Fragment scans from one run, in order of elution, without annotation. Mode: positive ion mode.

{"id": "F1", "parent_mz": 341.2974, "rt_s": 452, "peaks": [[337.2047, 32.3], [287.2745, 9.0], [189.1629, 9.6], [175.1491, 21.1], [163.1467, 15.0], [161.1317, 23.7], [149.1321, 15.9], [147.1165, 27.4], [135.1164, 57.5], [133.1000, 39.6], [123.1161, 12.7], [121.0996, 73.4], [119.0839, 37.2], [109.1004, 49.4], [107.0843, 48.8], [105.0676, 52.9], [97.0634, 11.3], [96.0869, 8.9], [95.0843, 100.0], [93.0681, 54.5], [91.0525, 32.3], [81.0682, 19.7]]}

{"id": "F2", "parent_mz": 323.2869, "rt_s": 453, "peaks": [[321.2394, 16.1], [205.1956, 10.8], [175.1483, 14.8], [161.1312, 22.2], [149.1302, 25.3], [147.1158, 23.7], [137.0963, 9.9], [135.1150, 66.3], [133.1004, 31.8], [123.1164, 15.2], [121.0998, 86.2], [119.0845, 45.1], [109.1005, 49.4], [107.0835, 69.2], [105.0694, 63.2], [97.0622, 16.6], [96.0873, 9.3], [95.0832, 100.0], [93.0682, 61.5], [91.0522, 38.7], [81.0666, 12.6], [79.0517, 9.4]]}

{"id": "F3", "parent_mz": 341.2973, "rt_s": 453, "peaks": [[205.1942, 10.4], [191.1794, 11.1], [175.1476, 19.5], [161.1318, 27.2], [149.1323, 19.9], [147.1160, 30.4], [135.1159, 71.2], [133.0998, 52.2], [123.1149, 18.2], [122.1038, 9.2], [121.0999, 100.0], [119.0846, 41.9], [109.0994, 61.4], [107.0837, 63.8], [106.0719, 9.8], [105.0685, 63.8], [96.0883, 11.6], [95.0841, 88.9], [93.0687, 67.3], [91.0530, 55.2], [81.0673, 18.9], [79.0517, 9.3]]}

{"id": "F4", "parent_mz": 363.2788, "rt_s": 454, "peaks": [[339.2187, 19.9], [325.2010, 27.4], [322.2163, 94.6], [321.2134, 100.0], [304.1670, 18.5], [303.2134, 31.2], [251.1345, 19.9], [191.1320, 30.6], [183.1239, 18.1], [181.1249, 23.1], [179.1282, 23.1], [178.1279, 25.7], [175.1221, 23.9], [169.1212, 28.2], [160.1193, 20.9], [151.1169, 27.6], [149.1340, 18.3], [138.0902, 19.1], [119.0826, 29.2], [116.9846, 26.0], [104.9942, 22.3], [98.9695, 44.5]]}

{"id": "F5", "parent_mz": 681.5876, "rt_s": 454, "peaks": [[324.2972, 22.8], [323.2948, 100.0], [305.2842, 39.1], [288.2764, 13.6], [287.2734, 59.6], [205.1955, 20.3], [191.1788, 17.1], [189.1636, 12.2], [175.1477, 22.2], [163.1480, 12.1], [161.1317, 19.3], [151.1470, 10.2], [149.1320, 23.2], [147.1163, 19.2], [137.1316, 10.7], [135.1160, 44.5], [133.0998, 19.8], [123.1152, 18.1], [121.1001, 44.9], [109.0996, 29.6], [107.0839, 15.6], [95.0841, 29.9]]}

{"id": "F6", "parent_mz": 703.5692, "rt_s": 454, "peaks": [[364.2908, 21.9], [363.2872, 100.0], [360.7813, 6.6], [360.2793, 12.6], [199.1356, 3.1], [190.1296, 3.9]]}

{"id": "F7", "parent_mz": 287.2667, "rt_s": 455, "peaks": [[205.1962, 23.0], [191.1783, 25.3], [189.1651, 33.0], [177.1623, 16.2], [175.1474, 76.7], [163.1468, 17.0], [162.1375, 16.0], [161.1317, 64.6], [149.1329, 17.4], [147.1148, 56.2], [135.1164, 55.2], [133.0988, 90.1], [123.1129, 17.1], [122.1021, 13.3], [121.1003, 100.0], [119.0838, 33.4], [109.0985, 34.9], [107.0850, 63.6], [105.0691, 74.9], [95.0829, 17.8], [93.0682, 75.1], [91.0537, 50.0]]}

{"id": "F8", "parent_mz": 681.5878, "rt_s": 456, "peaks": [[622.0289, 24.1], [324.2979, 22.4], [323.2964, 100.0], [305.2854, 27.7], [288.2777, 14.3], [287.2729, 56.6], [219.2094, 15.4], [205.1946, 21.9], [191.1767, 22.3], [189.1648, 14.9], [175.1479, 26.8], [161.1320, 31.0], [149.1321, 32.2], [147.1155, 25.4], [137.1325, 16.3], [135.1161, 60.8], [133.1003, 19.6], [121.1015, 60.0], [109.0996, 29.8], [107.0840, 21.2], [95.0841, 39.6], [93.0694, 15.2]]}

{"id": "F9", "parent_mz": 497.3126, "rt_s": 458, "peaks": [[321.2078, 4.6], [229.0518, 5.9], [184.0748, 11.0], [181.0848, 4.8], [173.0225, 12.6], [155.0089, 100.0], [111.1181, 4.4], [98.9824, 45.2]]}

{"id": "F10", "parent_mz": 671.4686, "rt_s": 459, "peaks": [[375.2442, 3.6], [374.2393, 25.2], [373.2363, 100.0], [355.2191, 4.3], [322.2370, 4.5], [321.2403, 17.8], [125.0193, 6.1]]}

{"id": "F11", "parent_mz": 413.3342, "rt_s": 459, "peaks": [[413.3385, 10.0], [373.2326, 5.6], [356.2248, 7.1], [355.2133, 11.2], [321.2073, 10.6], [319.1958, 5.5], [231.0948, 6.3], [209.0791, 6.9], [203.1085, 18.6], [192.1086, 10.4], [191.1058, 30.9], [189.0921, 10.7], [178.0949, 9.3], [177.0912, 100.0], [165.0910, 9.3], [163.1136, 8.4], [159.0784, 6.5], [151.0756, 26.3], [149.0950, 12.6], [123.1165, 5.4], [121.0971, 8.0], [98.9729, 5.5]]}

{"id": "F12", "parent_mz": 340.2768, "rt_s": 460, "peaks": [[299.2782, 34.5], [298.2753, 100.0], [281.2692, 19.2], [280.2661, 98.5], [263.2335, 11.4], [172.1327, 21.7], [161.1310, 10.1], [147.1145, 21.8], [142.1576, 21.1], [137.1304, 12.4], [135.1149, 18.6], [133.1021, 13.5], [123.1138, 19.9], [121.1001, 24.8], [119.0862, 23.4], [109.0992, 34.0], [107.0871, 17.9], [105.0660, 26.1], [97.0985, 9.3], [95.0813, 37.4], [93.0663, 10.4], [91.0534, 15.3]]}

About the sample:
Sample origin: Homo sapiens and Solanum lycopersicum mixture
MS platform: maXis
Preparation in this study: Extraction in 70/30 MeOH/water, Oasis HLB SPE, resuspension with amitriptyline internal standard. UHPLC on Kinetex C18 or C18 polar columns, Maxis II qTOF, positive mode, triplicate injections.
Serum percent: 50
Material: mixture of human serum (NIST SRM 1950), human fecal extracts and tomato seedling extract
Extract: 70/30 methanol/water, SPE Oasis HLB
Project: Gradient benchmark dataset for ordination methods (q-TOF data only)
